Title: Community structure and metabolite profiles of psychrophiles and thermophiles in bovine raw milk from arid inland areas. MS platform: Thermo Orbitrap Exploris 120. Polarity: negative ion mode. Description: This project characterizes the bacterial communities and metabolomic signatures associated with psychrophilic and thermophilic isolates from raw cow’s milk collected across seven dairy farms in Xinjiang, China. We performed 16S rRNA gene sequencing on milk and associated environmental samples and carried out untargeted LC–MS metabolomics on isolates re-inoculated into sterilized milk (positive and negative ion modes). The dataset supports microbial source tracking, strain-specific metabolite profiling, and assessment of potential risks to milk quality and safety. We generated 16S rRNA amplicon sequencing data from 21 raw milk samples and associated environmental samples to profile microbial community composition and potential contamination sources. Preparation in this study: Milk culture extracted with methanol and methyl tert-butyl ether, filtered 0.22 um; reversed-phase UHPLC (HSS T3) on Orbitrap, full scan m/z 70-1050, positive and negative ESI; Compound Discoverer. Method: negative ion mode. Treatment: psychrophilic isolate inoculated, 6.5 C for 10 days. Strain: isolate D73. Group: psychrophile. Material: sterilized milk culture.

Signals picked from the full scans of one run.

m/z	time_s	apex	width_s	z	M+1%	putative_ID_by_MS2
642.4787	441	2.1e5	4	1	66
519.4095	441	6.3e6	3	1	34
633.4384	441	6.5e5	9	-	-	C37H61O8-
688.5240	441	2.8e5	3	1	42
901.7362	442	6.5e5	14	-	-
299.2595	442	6.4e5	4	1	22
116.9232	442	4.2e5	7	-	-
817.5153	442	3.3e5	4	1	43
472.8660	442	6.9e5	13	2	64
517.3936	442	2.0e5	3	-	-
671.5051	443	3.4e5	3	-	-
646.5096	443	7.6e5	3	1	40
605.4072	443	5.5e5	5	-	-
602.4832	444	1.5e6	4	1	37
655.4228	444	8.5e5	2	1	43
701.4258	444	3.2e5	2	-	-
634.4423	444	2.5e5	6	-	-
773.3587	444	2.3e5	3	-	-
644.4939	444	7.8e5	3	1	46
691.3993	444	2.2e5	2	-	-
660.4887	444	4.5e5	3	1	36
870.5420	444	2.9e5	3	1	65
606.4106	445	2.3e5	5	-	-
117.9288	445	8.2e6	14	-	-
681.2975	445	2.1e6	2	1	38
753.2277	445	8.8e5	2	1	46
545.4252	445	6.6e5	3	-	-
790.6253	445	2.1e5	3	-	-
294.8314	445	2.1e5	10	-	-
684.4888	445	2.9e5	3	1	57
671.2680	445	2.5e5	2	-	-
116.9287	446	7.4e7	25	-	-
395.2229	446	9.8e5	2	1	34	C25H31O4-
118.9271	446	2.1e6	25	-	-
705.4157	446	3.4e5	3	2	82
575.4360	447	3.3e6	3	1	32
339.2330	447	9.4e7	2	1	25
461.3673	447	4.1e6	3	1	29
683.5048	447	1.2e6	3	1	47
672.5261	447	9.4e5	3	1	47
163.1130	447	4.7e5	3	-	-
583.3683	447	3.9e5	2	1	38
559.4410	447	1.9e6	3	1	49
587.4362	447	1.4e6	3	1	35
585.4930	447	1.3e6	3	1	35
499.4373	447	3.9e5	2	1	29
253.2175	448	2.7e6	3	1	19
118.9270	448	2.1e6	1	-	-
603.4310	448	4.2e5	3	-	-
